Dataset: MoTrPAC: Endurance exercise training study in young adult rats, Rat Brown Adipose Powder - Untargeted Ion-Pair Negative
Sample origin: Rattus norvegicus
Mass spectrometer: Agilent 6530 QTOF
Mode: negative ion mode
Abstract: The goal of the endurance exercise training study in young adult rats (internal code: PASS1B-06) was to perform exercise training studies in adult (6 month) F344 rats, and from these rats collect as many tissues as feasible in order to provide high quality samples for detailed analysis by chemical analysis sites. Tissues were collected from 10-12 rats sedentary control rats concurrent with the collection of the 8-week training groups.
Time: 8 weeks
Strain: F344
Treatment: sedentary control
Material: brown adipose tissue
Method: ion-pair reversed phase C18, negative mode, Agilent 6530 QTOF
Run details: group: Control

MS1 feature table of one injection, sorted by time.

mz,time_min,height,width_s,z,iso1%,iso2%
1180.014,14.38,3.2e3,36,-,-,-
1150.019,14.38,3.1e3,35,-,-,-
1136.011,14.38,3.1e3,34,-,-,-
1096.010,14.38,3.1e3,40,-,-,-
538.277,14.38,3.1e3,8,-,-,-
1186.019,14.38,3.0e3,20,-,-,-
1194.012,14.38,3.0e3,41,-,-,-
975.996,14.38,3.0e3,30,-,-,-
1108.006,14.38,3.0e3,26,-,-,-
1022.003,14.38,3.0e3,37,-,-,-
1068.010,14.38,2.9e3,41,-,-,-
951.996,14.38,2.4e3,32,-,-,-
586.307,14.38,2.4e3,14,-,-,-
929.995,14.38,2.1e3,30,-,-,-
350.112,14.40,9.4e3,5,-,-,-
435.087,14.40,3.8e3,4,-,-,-
1061.996,14.40,3.7e3,34,-,-,-
1162.011,14.40,3.6e3,37,-,-,-
1128.010,14.40,3.3e3,36,-,-,-
1013.999,14.40,3.3e3,28,-,-,-
1028.004,14.40,3.1e3,30,-,-,-
1100.010,14.40,3.1e3,27,-,-,-
1060.006,14.40,2.9e3,38,-,-,-
963.992,14.40,2.8e3,26,-,-,-
1079.003,14.40,2.7e3,18,-,-,-
965.998,14.40,2.6e3,26,-,-,-
859.973,14.40,2.4e3,8,-,-,-
1000.001,14.40,2.4e3,33,-,-,-
958.002,14.40,2.4e3,34,-,-,-
560.259,14.40,2.1e3,8,-,-,-
931.990,14.40,2.1e3,31,-,-,-
921.998,14.40,2.1e3,30,1,88,-
976.941,14.41,8.6e3,10,-,-,-
309.142,14.41,6.7e3,13,-,-,-
440.143,14.41,6.6e3,4,1,26,-
563.339,14.41,5.7e3,9,1,25,-
567.296,14.41,3.8e3,5,-,-,-
1124.004,14.41,3.1e3,28,-,-,-
1050.008,14.41,3.1e3,27,-,-,-
1076.008,14.41,3.1e3,18,-,-,-
977.987,14.41,3.1e3,8,-,-,-
1054.005,14.41,3.1e3,36,-,-,-
1005.997,14.41,3.0e3,39,-,-,-
1104.016,14.41,2.8e3,20,-,-,-
1046.001,14.41,2.8e3,20,-,-,-
1048.996,14.41,2.7e3,21,-,-,-
959.999,14.41,2.5e3,32,-,-,-
1076.996,14.41,2.5e3,10,-,-,-
945.997,14.41,2.3e3,36,-,-,-
1062.973,14.41,2.3e3,11,-,-,-
943.998,14.41,2.2e3,31,-,-,-
352.233,14.41,2.1e3,43,-,-,-
928.006,14.41,2.1e3,25,-,-,-
503.297,14.43,9.2e3,5,1,28,-
1042.142,14.43,6.2e3,8,1,44,-
572.291,14.43,4.9e3,37,-,-,-
1156.014,14.43,3.6e3,39,-,-,-
1072.006,14.43,3.5e3,28,-,-,-
1030.003,14.43,3.4e3,34,-,-,-
1104.006,14.43,3.2e3,30,-,-,-
1126.012,14.43,3.2e3,36,-,-,-
1070.006,14.43,3.2e3,39,-,-,-
1066.006,14.43,3.2e3,38,-,-,-
1052.001,14.43,3.2e3,21,-,-,-
1166.009,14.43,3.1e3,34,-,-,-
1188.014,14.43,3.0e3,38,-,-,-
1008.000,14.43,2.9e3,36,-,-,-
985.999,14.43,2.7e3,30,-,-,-
969.997,14.43,2.3e3,35,-,-,-
990.002,14.43,2.3e3,18,-,-,-
1040.993,14.43,2.1e3,17,-,-,-
1061.914,14.45,6.7e3,10,-,-,-
1146.887,14.45,5.5e3,10,1,37,-
520.270,14.45,4.3e3,5,-,-,-
948.238,14.45,3.9e3,7,1,39,-
1114.005,14.45,3.5e3,35,-,-,-
1178.009,14.45,3.1e3,33,-,-,-
1080.004,14.45,3.0e3,18,-,-,-
1192.012,14.45,2.8e3,21,-,-,-
1023.994,14.45,2.8e3,15,-,-,-
1004.000,14.45,2.7e3,28,-,-,-
891.965,14.46,1.1e4,12,1,31,22
787.221,14.46,9.5e3,7,1,40,22
617.271,14.46,8.4e3,7,1,46,24
957.168,14.46,7.6e3,8,1,46,26
702.246,14.46,7.4e3,7,1,38,-
503.362,14.46,7.3e3,5,1,32,-
872.194,14.46,7.1e3,8,1,52,24
595.291,14.46,6.4e3,7,1,35,-
389.294,14.46,5.8e3,36,-,-,-
379.142,14.46,4.7e3,8,-,-,-
1127.116,14.46,4.5e3,8,1,52,33
1088.006,14.46,3.1e3,33,-,-,-
796.492,14.46,2.6e3,6,1,48,-
794.923,14.50,5.7e3,4,-,-,-
472.322,14.50,4.1e3,5,1,40,-
949.992,14.50,2.4e3,33,1,74,-
554.283,14.50,2.1e3,26,-,-,-
489.350,14.51,4.5e3,17,-,-,-
995.999,14.51,2.7e3,25,-,-,-
947.995,14.51,2.4e3,26,-,-,-
291.187,14.53,4.4e3,4,-,-,-
1184.003,14.53,2.8e3,10,-,-,-
570.310,14.53,2.1e3,24,-,-,-
388.232,14.55,8.8e3,4,-,-,-
564.295,14.55,6.2e3,5,-,-,-
1044.295,14.55,4.7e3,7,1,46,21
1166.655,14.55,4.6e3,7,-,-,-
494.277,14.55,4.2e3,19,-,-,-
1122.971,14.55,3.2e3,5,-,-,-
611.360,14.56,6.5e3,10,1,37,-
1198.015,14.56,3.2e3,42,-,-,-
993.996,14.56,2.5e3,21,-,-,-
1132.005,14.56,2.3e3,20,-,-,-
809.575,14.58,5.6e3,25,-,-,-
581.315,14.58,5.3e3,4,1,40,-
768.211,14.58,5.3e3,5,1,35,-
323.157,14.58,5.0e3,6,-,-,-
283.230,14.58,4.6e3,6,-,-,-
1023.134,14.58,2.6e3,5,-,-,-
683.236,14.60,8.5e3,5,1,37,18
529.314,14.60,8.5e3,6,-,-,-
990.965,14.60,5.6e3,18,-,-,-
1075.952,14.60,5.1e3,13,-,-,-
1160.916,14.60,3.7e3,13,-,-,-
853.187,14.60,3.2e3,6,-,-,-
592.308,14.60,2.9e3,5,-,-,-
991.982,14.60,2.8e3,16,-,-,-
283.253,14.60,2.6e3,20,-,-,-
905.980,14.61,8.8e3,8,1,27,-
518.252,14.61,4.8e3,5,-,-,-
280.150,14.61,4.2e3,47,-,-,-
995.401,14.61,2.5e3,4,-,-,-
823.007,14.61,2.2e3,9,-,-,-
279.154,14.63,9.8e3,4,-,-,-
808.571,14.63,9.3e3,26,-,-,-
505.328,14.63,8.7e3,6,1,20,-
227.194,14.63,6.7e3,6,-,-,-
754.497,14.63,4.7e3,5,-,-,-
578.361,14.63,2.9e3,8,-,-,-
1163.998,14.63,2.3e3,15,-,-,-
688.202,14.63,2.3e3,4,-,-,-
1150.004,14.63,2.1e3,13,-,-,-
297.231,14.63,2.1e3,8,-,-,-
314.161,14.65,9.8e3,5,1,13,-
557.411,14.65,8.0e3,5,1,31,-
844.920,14.65,6.4e3,5,-,-,-
323.162,14.65,6.3e3,12,1,28,-
398.134,14.65,6.2e3,10,1,25,-
745.447,14.65,6.0e3,6,1,46,-
494.286,14.65,3.8e3,12,-,-,-
494.313,14.65,3.5e3,29,-,-,-
554.436,14.65,3.4e3,4,-,-,-
1065.434,14.65,3.2e3,8,-,-,-
753.478,14.65,3.0e3,7,-,-,-
817.256,14.65,3.0e3,7,-,-,-
614.361,14.65,2.9e3,4,-,-,-
810.572,14.65,2.7e3,17,-,-,-
767.430,14.65,2.6e3,6,-,-,-
293.171,14.65,2.1e3,8,-,-,-
985.208,14.66,9.7e3,11,1,46,22
1155.162,14.66,4.8e3,10,1,50,39
822.011,14.66,2.9e3,9,-,-,-
402.283,14.66,2.6e3,40,-,-,-
907.990,14.66,2.2e3,28,-,-,-
1070.187,14.68,7.1e3,8,1,44,-
734.394,14.68,5.3e3,4,-,-,-
374.156,14.68,3.2e3,8,-,-,-
824.531,14.70,8.0e3,8,1,51,28
752.475,14.70,5.3e3,8,-,-,-
1064.432,14.70,4.6e3,8,-,-,-
737.041,14.70,4.4e3,15,1,45,-
1000.281,14.70,4.2e3,5,1,50,-
979.456,14.70,3.9e3,8,1,80,-
1149.408,14.70,3.1e3,7,-,-,-
478.138,14.70,2.4e3,5,-,-,-
1020.307,14.70,2.3e3,8,-,-,-
607.362,14.70,2.2e3,8,-,-,-
822.586,14.70,2.1e3,15,1,63,-
905.989,14.71,8.5e3,17,-,-,-
555.334,14.71,5.3e3,5,1,50,-
544.261,14.71,4.1e3,33,-,-,-
659.327,14.71,3.1e3,7,1,51,-
822.019,14.71,2.3e3,6,-,-,-
637.343,14.71,2.3e3,8,-,-,-
643.275,14.73,8.2e3,6,-,-,-
540.304,14.73,7.4e3,6,-,-,-
401.891,14.73,5.2e3,6,-,-,-
931.445,14.73,5.1e3,6,1,63,-
1038.402,14.73,4.1e3,6,-,-,-
474.253,14.73,3.7e3,6,-,-,-
520.259,14.73,3.1e3,6,-,-,-
474.335,14.73,2.9e3,6,-,-,-
954.428,14.73,2.8e3,9,1,47,-
567.343,14.76,9.2e3,5,1,46,-
701.278,14.76,6.7e3,5,-,-,-
1123.378,14.76,2.6e3,6,-,-,-
656.832,14.78,4.9e3,12,-,-,-
653.245,14.78,4.8e3,6,-,-,-
741.808,14.78,4.0e3,7,-,-,-
894.944,14.78,3.8e3,6,-,-,-
826.786,14.78,3.6e3,6,-,-,-
100.934,14.80,2.2e3,15,-,-,-
544.273,14.81,1.0e4,6,1,31,-
765.244,14.81,8.8e3,6,1,33,-
557.427,14.81,6.3e3,6,1,31,-
522.303,14.81,5.4e3,6,-,-,-
489.366,14.81,4.6e3,9,-,-,-
943.462,14.81,2.5e3,5,-,-,-
382.130,14.81,2.1e3,10,-,-,-
130.945,14.83,7.6e3,33,-,-,-
609.255,14.83,5.0e3,4,-,-,-
920.028,14.83,5.0e3,12,-,-,-
829.296,14.83,2.4e3,9,-,-,-
410.236,14.85,8.9e3,4,1,29,-
323.190,14.85,5.9e3,5,-,-,-
860.255,14.85,3.5e3,5,-,-,-
307.195,14.85,3.3e3,8,-,-,-
637.360,14.85,3.2e3,9,1,48,-
388.180,14.85,2.8e3,6,-,-,-
685.274,14.85,2.7e3,4,-,-,-
659.343,14.85,2.3e3,14,-,-,-
776.453,14.85,2.2e3,3,-,-,-
557.306,14.85,2.1e3,7,-,-,-
868.519,14.86,9.3e3,4,-,-,-
328.192,14.86,7.8e3,14,-,-,-
557.386,14.86,7.1e3,5,1,34,-
976.306,14.86,5.9e3,7,1,46,-
552.331,14.86,5.3e3,7,-,-,-
496.313,14.86,5.0e3,14,1,40,-
412.163,14.86,4.6e3,10,1,21,-
827.475,14.86,4.0e3,5,-,-,-
933.428,14.86,3.4e3,5,-,-,-
852.585,14.86,3.2e3,8,-,-,-
653.375,14.86,3.0e3,7,-,-,-
669.298,14.86,2.8e3,7,-,-,-
535.241,14.86,2.3e3,5,-,-,-
337.186,14.86,2.3e3,13,-,-,-
471.264,14.86,2.3e3,29,-,-,-
818.501,14.86,2.2e3,6,-,-,-
225.186,14.86,2.1e3,7,-,-,-
407.188,14.88,8.6e3,10,-,-,-
592.252,14.88,7.1e3,5,-,-,-
645.308,14.88,6.6e3,5,1,52,-
378.157,14.88,3.8e3,5,-,-,-
461.289,14.88,3.0e3,5,-,-,-
335.189,14.88,2.5e3,5,-,-,-
531.348,14.90,9.5e3,5,-,-,-
750.073,14.90,8.7e3,12,1,28,17
561.256,14.90,7.9e3,4,-,-,-
751.277,14.90,7.7e3,5,1,37,-
836.255,14.90,6.6e3,5,-,-,-
929.494,14.90,5.6e3,6,1,55,-
566.331,14.90,4.8e3,6,-,-,-
921.232,14.90,4.7e3,5,-,-,-
802.470,14.90,4.3e3,6,1,38,-
594.342,14.90,3.9e3,4,-,-,-
1014.474,14.90,3.9e3,5,1,55,-
646.234,14.90,3.5e3,5,-,-,-
731.211,14.90,3.0e3,4,-,-,-
1098.246,14.90,2.6e3,9,-,-,-
1089.989,14.90,2.6e3,11,-,-,-
1099.451,14.90,2.5e3,5,1,60,-
824.453,14.90,2.4e3,4,-,-,-
830.506,14.90,2.2e3,4,-,-,-
588.314,14.90,2.2e3,5,-,-,-
554.302,14.90,2.2e3,22,-,-,-
835.050,14.91,7.0e3,11,-,-,-
1005.005,14.91,4.1e3,12,-,-,-
1013.269,14.91,3.3e3,9,-,-,-
568.313,14.91,2.6e3,5,-,-,-
1183.224,14.91,2.4e3,9,1,46,-
297.244,14.91,2.4e3,13,-,-,-
673.358,14.93,1.0e4,10,1,42,-
843.313,14.93,6.8e3,10,1,39,-
758.336,14.93,6.8e3,9,1,42,21
303.233,14.93,6.3e3,5,-,-,-
594.302,14.93,5.2e3,5,-,-,-
573.323,14.93,4.6e3,4,-,-,-
928.290,14.93,4.1e3,11,1,48,27
367.217,14.93,4.1e3,4,-,-,-
694.235,14.93,3.9e3,6,-,-,-
666.098,14.93,3.7e3,10,-,-,-
835.514,14.93,3.7e3,5,1,68,-
779.211,14.93,3.7e3,5,-,-,-
872.454,14.93,3.1e3,5,-,-,-
864.189,14.93,2.2e3,4,-,-,-
506.349,14.93,2.2e3,6,-,-,-
408.192,14.93,2.1e3,9,-,-,-
972.371,14.95,9.1e3,5,1,36,-
609.257,14.95,8.5e3,5,1,34,22
850.470,14.95,7.1e3,4,-,-,-
892.518,14.95,5.5e3,4,-,-,-
811.515,14.95,5.4e3,4,1,51,-
714.298,14.95,4.9e3,5,-,-,-
436.253,14.95,3.7e3,4,-,-,-
944.941,14.95,3.3e3,7,-,-,-
557.296,14.95,3.1e3,4,-,-,-
853.588,14.95,2.4e3,8,-,-,-
706.286,14.95,2.2e3,7,-,-,-
799.277,14.95,2.1e3,4,-,-,-
826.469,14.96,8.7e3,4,1,57,22
482.348,14.96,4.5e3,5,-,-,-
848.453,14.96,3.8e3,6,1,65,-
1038.472,14.96,3.3e3,5,1,57,-
740.255,14.96,2.9e3,5,-,-,-
485.325,14.96,2.6e3,6,-,-,-
411.243,14.96,2.4e3,5,-,-,-
205.083,14.96,2.3e3,6,-,-,-
1123.446,14.96,2.2e3,6,1,94,-
670.233,14.98,1.0e4,6,1,35,-
1148.652,14.98,8.5e3,5,1,75,25
755.210,14.98,7.3e3,6,1,35,-
953.495,14.98,6.6e3,5,1,53,-
687.325,14.98,6.6e3,4,1,42,-
1128.587,14.98,6.1e3,4,1,63,-
840.187,14.98,4.8e3,6,-,-,-
1030.207,14.98,4.7e3,5,1,45,-
1001.562,14.98,3.9e3,4,-,-,-
925.165,14.98,3.2e3,6,-,-,-
986.607,14.98,2.8e3,4,-,-,-
1002.321,14.98,2.6e3,8,1,55,-
1115.187,14.98,2.5e3,5,1,49,-
854.501,14.98,2.5e3,7,1,45,-
1010.143,14.98,2.4e3,8,-,-,-
741.244,15.00,9.0e3,5,1,31,-
945.230,15.00,6.6e3,6,1,34,-
1114.622,15.00,6.5e3,4,-,-,-
826.223,15.00,5.3e3,5,1,32,-
684.349,15.00,5.3e3,6,1,51,-
631.333,15.00,4.4e3,6,-,-,-
911.199,15.00,2.7e3,6,-,-,-
655.421,15.01,9.4e3,5,1,44,-
557.363,15.01,9.1e3,5,1,33,-
543.306,15.01,5.9e3,6,-,-,-
1052.337,15.01,5.5e3,10,1,54,28
653.292,15.01,5.3e3,6,-,-,-
1104.588,15.01,4.6e3,4,1,51,-
540.333,15.01,3.0e3,8,1,39,-
546.284,15.01,2.4e3,11,-,-,-
1189.565,15.01,2.3e3,4,-,-,-
646.233,15.03,6.1e3,6,1,27,-
1090.621,15.03,5.9e3,4,-,-,-
558.287,15.03,5.2e3,4,-,-,-
731.210,15.03,5.0e3,5,1,33,-
1080.588,15.03,4.4e3,5,1,59,-
1175.599,15.03,3.0e3,4,-,-,-
1165.564,15.03,2.5e3,5,1,75,-
901.165,15.03,2.1e3,6,-,-,-
663.323,15.05,1.0e4,6,1,48,-
660.349,15.05,9.5e3,5,1,31,-
844.516,15.05,5.5e3,6,-,-,-
1097.677,15.05,3.5e3,4,-,-,-
830.501,15.05,3.3e3,6,1,54,-
816.187,15.05,2.7e3,5,-,-,-
858.531,15.06,9.2e3,5,1,47,20
1006.208,15.06,8.1e3,6,1,45,12
1091.186,15.06,5.6e3,6,1,32,-
1176.162,15.06,4.7e3,6,1,34,-
271.228,15.06,4.4e3,5,-,-,-
349.206,15.06,4.1e3,5,-,-,-
943.509,15.06,3.8e3,5,1,54,-
447.215,15.06,3.3e3,5,-,-,-
353.217,15.06,2.9e3,10,1,35,-
1028.484,15.06,2.6e3,5,1,53,-
816.486,15.06,2.2e3,5,-,-,-
433.236,15.08,5.8e3,7,1,24,-
496.231,15.08,4.4e3,6,-,-,-
251.202,15.08,3.5e3,5,-,-,-
671.353,15.08,2.7e3,6,-,-,-
1116.634,15.08,2.7e3,5,-,-,-
852.237,15.10,6.7e3,5,-,-,-
937.214,15.10,5.0e3,5,1,28,-
568.252,15.10,4.7e3,4,-,-,-
544.282,15.10,4.5e3,53,-,-,-
975.497,15.10,4.4e3,6,-,-,-
1050.320,15.10,4.3e3,9,1,48,-
679.306,15.10,4.1e3,5,-,-,-
1022.194,15.10,3.5e3,4,-,-,-
681.301,15.10,2.7e3,4,-,-,-
307.195,15.11,1.0e4,5,-,-,-
647.320,15.11,7.2e3,5,1,32,-
611.271,15.11,5.0e3,5,1,20,-
567.289,15.11,2.9e3,5,-,-,-
464.280,15.11,2.7e3,5,-,-,-
934.042,15.11,2.4e3,12,-,-,-
1107.169,15.11,2.4e3,5,-,-,-
696.251,15.11,2.4e3,5,-,-,-
564.341,15.11,2.1e3,10,-,-,-
628.362,15.13,5.9e3,6,1,46,-
834.532,15.13,4.9e3,7,1,48,28
716.313,15.13,2.9e3,5,-,-,-
919.510,15.13,2.5e3,6,1,55,-
765.341,15.13,2.4e3,5,-,-,-
1076.652,15.13,2.4e3,5,1,71,-
569.319,15.13,2.3e3,8,-,-,-
897.230,15.15,1.0e4,5,1,30,-
982.208,15.15,8.0e3,5,1,29,13
573.422,15.15,6.9e3,4,1,27,-
680.364,15.15,5.1e3,5,1,38,-
